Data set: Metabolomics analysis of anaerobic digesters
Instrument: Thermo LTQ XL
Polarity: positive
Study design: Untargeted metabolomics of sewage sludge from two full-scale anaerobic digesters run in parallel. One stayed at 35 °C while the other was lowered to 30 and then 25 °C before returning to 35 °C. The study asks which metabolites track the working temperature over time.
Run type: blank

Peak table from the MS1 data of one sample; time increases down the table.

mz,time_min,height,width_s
368.028,0.64,2.3e4,16
212.820,0.64,7.9e3,26
423.994,0.64,6.1e3,28
100.112,0.64,5.9e3,13
286.098,0.64,4.8e3,10
371.298,0.65,1.0e4,37
249.205,0.65,8.0e3,6
288.117,0.65,7.6e3,11
60.044,0.70,3.1e5,5
397.294,0.70,1.3e4,21
168.068,0.70,5.6e3,14
183.101,0.70,4.9e3,6
228.195,0.72,2.5e4,7
458.346,0.73,4.8e4,6
207.159,0.75,3.2e4,6
452.393,0.75,1.2e4,6
224.185,0.75,8.5e3,6
200.164,0.75,5.4e3,5
59.060,0.76,2.2e5,6
164.110,0.76,1.2e5,8
438.378,0.76,2.7e4,7
123.092,0.76,1.3e4,8
424.362,0.76,1.2e4,5
144.982,0.78,3.1e4,11
251.185,0.79,1.3e5,4
482.405,0.79,9.6e4,4
526.430,0.79,8.8e4,3
502.373,0.79,6.9e4,4
193.143,0.79,5.7e4,3
546.399,0.79,4.8e4,3
468.389,0.79,4.7e4,4
496.420,0.79,4.6e4,4
273.167,0.79,4.0e4,3
143.081,0.79,3.5e4,3
166.097,0.79,1.7e4,3
146.980,0.79,1.4e4,9
287.116,0.81,2.3e5,4
284.222,0.81,1.4e5,4
512.414,0.81,4.9e4,4
244.190,0.81,4.9e4,4
570.456,0.81,4.7e4,4
614.482,0.81,3.0e4,3
268.103,0.81,2.8e4,6
556.440,0.81,2.6e4,6
96.921,0.81,2.6e4,4
326.067,0.81,2.4e4,4
325.073,0.81,2.2e4,6
114.091,0.81,2.2e4,12
242.175,0.81,1.4e4,4
298.237,0.81,1.1e4,4
628.498,0.81,9.6e3,4
553.209,0.81,9.4e3,5
79.991,0.81,7.2e3,6
98.918,0.81,6.4e3,7
269.099,0.81,5.5e3,7
165.109,0.83,6.8e4,3
118.086,0.83,5.8e4,14
140.001,0.83,4.0e4,7
302.243,0.83,2.6e4,3
300.289,0.83,1.7e4,3
268.099,0.83,1.3e4,8
435.250,0.83,9.1e3,18
194.643,0.83,5.1e3,33
290.268,0.84,4.7e4,4
246.206,0.84,3.3e4,12
176.139,0.84,3.0e4,7
399.358,0.84,2.2e4,4
368.425,0.84,9.6e3,5
344.167,0.84,8.3e3,5
117.113,0.84,7.4e3,10
95.060,0.84,6.5e3,16
358.367,0.86,9.2e4,5
165.109,0.86,6.8e4,10
356.352,0.86,4.7e4,5
181.028,0.86,4.0e4,7
124.086,0.86,3.2e4,11
170.128,0.86,1.3e4,8
354.336,0.86,6.4e3,6
123.091,0.87,1.6e5,5
101.071,0.87,9.7e4,11
330.336,0.87,6.1e4,6
200.022,0.87,1.9e4,6
286.119,0.87,1.5e4,20
192.141,0.87,1.4e4,7
328.320,0.89,5.1e4,6
316.320,0.89,9.8e3,7
463.302,0.89,4.7e3,23
302.305,0.92,1.1e5,6
372.347,0.92,5.5e4,7
258.278,0.92,8.5e3,8
146.093,0.92,6.6e3,9
81.044,0.93,8.5e3,26
370.331,0.95,3.0e4,9
88.075,0.96,2.8e5,5
74.096,0.96,6.6e4,50
112.895,0.96,6.6e4,7
274.273,0.96,3.9e4,15
96.921,0.96,2.9e4,11
136.939,0.96,2.3e4,16
114.892,0.96,1.8e4,7
182.948,0.96,9.4e3,5
153.063,0.96,9.2e3,13
398.002,0.98,2.0e4,9
382.028,0.98,1.6e4,8
399.999,0.98,1.1e4,10
425.020,0.98,7.4e3,9
384.025,0.98,6.8e3,13
286.100,0.98,6.4e3,7
197.873,0.98,5.5e3,10
308.095,0.99,1.0e5,9
105.042,0.99,1.6e4,18
136.061,0.99,1.6e4,15
114.893,0.99,1.1e4,12
593.201,0.99,8.1e3,6
213.847,0.99,6.9e3,8
286.130,0.99,5.6e3,9
178.880,0.99,5.2e3,14
326.305,0.99,4.8e3,6
287.116,1.01,1.5e5,26
120.966,1.01,3.7e4,10
268.103,1.01,2.2e4,6
609.175,1.01,1.6e4,9
364.091,1.01,1.0e4,6
571.219,1.01,9.9e3,7
275.277,1.01,7.6e3,13
286.097,1.01,7.2e3,11
288.110,1.03,8.9e4,23
104.992,1.03,7.6e4,9
189.052,1.03,3.1e4,14
139.914,1.03,3.1e4,10
325.072,1.03,2.4e4,4
166.974,1.03,2.3e4,5
182.948,1.03,2.2e4,12
123.940,1.03,1.6e4,11
553.207,1.03,1.1e4,9
98.919,1.03,1.1e4,11
286.123,1.03,8.7e3,9
391.224,1.03,8.1e3,7
239.105,1.03,6.0e3,23
215.125,1.03,5.7e3,19
100.112,1.03,5.4e3,11
83.060,1.04,3.0e4,46
173.078,1.04,2.4e4,28
286.121,1.04,1.9e4,17
286.105,1.04,1.9e4,16
286.108,1.04,1.9e4,18
168.933,1.04,1.9e4,5
123.091,1.04,1.7e4,25
152.958,1.04,1.6e4,7
112.050,1.04,7.5e3,41
286.128,1.04,5.9e3,12
131.081,1.04,5.4e3,19
111.066,1.06,3.5e4,16
217.104,1.07,2.4e4,24
526.430,1.07,4.9e3,8
198.922,1.09,9.0e3,19
286.100,1.10,6.4e3,12
158.153,1.10,6.0e3,36
233.078,1.12,1.5e4,47
375.250,1.12,6.3e3,14
423.994,1.12,5.2e3,6
64.014,1.13,6.8e3,22
289.113,1.13,6.2e3,18
164.110,1.15,2.5e5,20
193.143,1.15,9.7e3,11
104.992,1.17,1.7e4,7
268.103,1.17,1.6e4,23
325.072,1.17,1.4e4,11
95.060,1.17,5.4e3,16
429.240,1.17,4.8e3,9
350.326,1.20,7.8e3,7
100.112,1.20,6.4e3,20
60.044,1.21,2.4e5,7
268.096,1.21,1.3e4,8
95.024,1.21,5.2e3,43
105.042,1.23,5.6e3,7
96.921,1.24,8.0e3,5
89.059,1.24,6.0e3,9
178.880,1.27,5.0e3,7
207.124,1.27,4.9e3,5
60.044,1.31,2.6e5,7
60.044,1.34,2.4e5,6
288.117,1.34,1.1e4,25
151.096,1.35,7.6e4,34
59.060,1.37,3.1e5,9
326.067,1.37,1.3e4,14
165.113,1.37,1.1e4,8
286.122,1.37,9.8e3,23
168.122,1.40,2.8e4,34
198.922,1.40,8.5e3,8
286.125,1.42,4.8e3,13
152.959,1.43,8.5e3,9
124.087,1.45,7.2e3,17
64.015,1.46,3.6e5,4
100.112,1.46,5.7e3,53
60.044,1.48,2.8e5,8
114.091,1.50,1.0e4,8
59.060,1.51,3.0e5,10
325.072,1.51,1.3e4,18
227.127,1.51,6.6e3,18
328.320,1.51,6.1e3,13
114.892,1.51,5.7e3,11
212.149,1.53,1.7e4,49
354.284,1.54,5.2e3,35
60.044,1.56,2.7e5,3
80.993,1.56,8.3e3,16
64.015,1.58,3.3e5,4
60.044,1.59,2.8e5,7
112.896,1.59,1.1e4,10
286.124,1.59,5.9e3,23
195.122,1.62,1.0e5,45
194.854,1.62,9.2e3,25
59.060,1.64,2.9e5,10
333.299,1.66,4.9e3,19
105.042,1.67,1.3e4,17
104.992,1.67,1.3e4,11
325.072,1.67,9.6e3,11
60.044,1.72,3.1e5,11
468.388,1.72,8.3e3,10
570.455,1.72,6.4e3,17
164.110,1.73,1.6e5,31
112.895,1.77,1.6e4,52
286.108,1.78,1.6e4,11
165.113,1.80,6.8e3,9
114.091,1.81,1.4e4,10
95.060,1.81,5.6e3,17
246.207,1.83,8.1e3,7
81.044,1.83,7.9e3,36
59.060,1.85,2.4e5,9
112.050,1.85,6.2e3,31
122.096,1.85,5.9e3,37
483.408,1.86,5.2e3,10
392.287,1.86,4.9e3,9
111.066,1.88,2.7e4,50
268.096,1.88,1.4e4,15
325.072,1.88,1.1e4,28
96.921,1.89,1.0e4,24
377.325,1.89,5.4e3,49
479.275,1.91,5.2e3,18
74.096,1.94,6.5e4,58
60.044,1.96,3.3e5,13
326.067,1.96,8.8e3,61
165.113,1.96,7.6e3,10
289.112,1.96,6.9e3,9
172.132,1.96,6.5e3,26
95.024,1.96,5.9e3,25
210.079,1.97,5.9e3,8
268.097,2.02,7.6e3,10
81.044,2.04,7.3e3,15
59.060,2.05,2.3e5,4
288.118,2.05,9.2e3,11
118.086,2.08,8.8e3,7
64.015,2.12,3.2e5,4
286.123,2.12,7.7e3,4
96.921,2.15,1.1e4,10
80.993,2.15,8.5e3,33
165.113,2.15,6.3e3,12
713.066,2.16,5.5e3,9
60.044,2.18,3.5e5,7
256.175,2.18,8.5e3,33
82.052,2.18,6.8e3,11
131.081,2.18,6.7e3,6
59.060,2.21,3.1e5,11
104.992,2.21,1.5e4,10
206.024,2.21,8.2e3,10
354.285,2.21,5.5e3,26
173.078,2.21,5.4e3,3
553.205,2.21,5.4e3,8
375.250,2.21,5.0e3,13
83.060,2.23,1.3e4,17
89.079,2.26,9.2e3,21
96.921,2.26,8.6e3,17
239.148,2.28,1.4e4,47
81.044,2.28,6.9e3,4
164.109,2.29,1.4e5,10
286.108,2.32,1.4e4,21
61.047,2.32,5.2e3,43
59.060,2.34,2.4e5,4
64.016,2.34,7.8e3,12
64.015,2.34,6.8e3,12
168.068,2.34,5.7e3,9
79.029,2.34,5.0e3,9
435.250,2.34,4.9e3,12
56.049,2.34,4.9e3,8
479.275,2.35,5.3e3,39
268.097,2.37,1.3e4,8
60.044,2.39,3.4e5,9
100.112,2.39,6.9e3,63
289.112,2.39,5.8e3,20
59.060,2.40,2.5e5,9
105.042,2.40,9.9e3,6
122.096,2.40,5.2e3,54
123.091,2.43,1.3e4,6
206.900,2.43,5.1e3,63
325.072,2.45,1.0e4,24
112.050,2.50,7.3e3,25
424.362,2.50,7.2e3,38
60.044,2.51,3.3e5,11
286.119,2.51,1.6e4,7
165.113,2.51,7.5e3,22
81.044,2.53,7.4e3,12
288.117,2.53,5.1e3,13
210.993,2.54,6.5e3,13
104.992,2.56,9.0e3,22
123.940,2.56,6.4e3,29
105.042,2.58,1.4e4,11
244.190,2.59,7.7e3,28
289.113,2.59,5.3e3,14
60.044,2.61,3.2e5,9
59.060,2.61,2.5e5,9
95.024,2.61,5.2e3,35
164.110,2.62,1.4e5,43
268.097,2.64,7.5e3,26
171.149,2.67,8.7e4,46
152.959,2.67,8.0e3,10
60.044,2.70,3.4e5,10
326.067,2.70,9.5e3,17
96.921,2.72,9.3e3,35
300.201,2.72,7.7e3,12
82.052,2.72,5.7e3,18
59.060,2.73,2.4e5,7
56.049,2.73,4.8e3,10
354.284,2.75,5.0e3,40
88.075,2.77,3.6e5,5
105.042,2.77,1.3e4,18
59.060,2.78,2.8e5,9
198.922,2.78,1.0e4,12
288.117,2.78,6.8e3,8
423.994,2.78,5.1e3,19
143.081,2.81,1.1e4,20
212.820,2.81,8.6e3,29
165.113,2.81,7.1e3,17
483.407,2.81,5.4e3,26
60.044,2.83,3.0e5,7
158.153,2.83,4.8e3,29
60.044,2.85,3.0e5,7
378.321,2.86,9.6e3,13
286.122,2.86,7.6e3,18
81.044,2.86,6.1e3,18
326.067,2.88,8.7e3,28
325.072,2.91,1.0e4,23
439.381,2.91,4.7e3,17
286.107,2.92,1.1e4,26
268.098,2.92,1.0e4,17
112.896,2.92,9.8e3,9
59.060,2.96,2.7e5,9
89.079,2.96,9.2e3,12
112.050,2.96,6.3e3,78
56.049,2.96,5.1e3,7
165.113,2.97,7.9e3,13
114.091,2.99,1.2e4,5
81.044,3.00,7.2e3,14
397.293,3.02,8.5e3,15
711.071,3.05,6.2e3,30
286.119,3.07,1.9e4,4
105.042,3.10,1.1e4,25
288.117,3.12,8.9e3,10
96.921,3.12,7.4e3,13
95.060,3.12,5.5e3,18
123.092,3.13,9.3e3,16
60.044,3.15,3.5e5,9
164.110,3.15,1.2e5,44
123.940,3.19,6.1e3,31
326.068,3.19,5.4e3,18
60.044,3.21,3.4e5,5
59.060,3.21,2.5e5,5
104.992,3.21,6.0e3,12
288.117,3.23,6.2e3,39
286.107,3.24,8.4e3,21
64.015,3.24,6.6e3,13
553.207,3.27,4.8e3,8
60.044,3.29,3.1e5,4
168.932,3.31,9.8e3,7
104.992,3.31,8.4e3,23
251.185,3.31,5.0e3,45
540.445,3.34,5.4e3,35
82.052,3.35,6.2e3,35
171.149,3.37,8.8e4,11
83.060,3.37,3.1e4,84
118.086,3.37,1.2e4,10
439.381,3.39,5.9e3,13
391.284,3.40,6.3e3,9
118.086,3.42,5.9e3,7
96.921,3.43,8.4e3,30
165.109,3.45,6.3e3,8
354.284,3.45,5.9e3,42
375.250,3.45,5.4e3,20
380.337,3.45,5.2e3,64
60.044,3.48,3.4e5,7
452.396,3.48,5.5e3,10
419.276,3.48,4.8e3,52
325.073,3.50,1.1e4,36
79.029,3.50,4.8e3,5
123.091,3.56,1.2e4,158
286.107,3.59,9.5e3,28
286.123,3.59,6.3e3,19
199.180,3.61,1.4e4,84
165.113,3.61,6.2e3,16
81.044,3.64,4.8e3,11
89.079,3.67,1.3e4,9
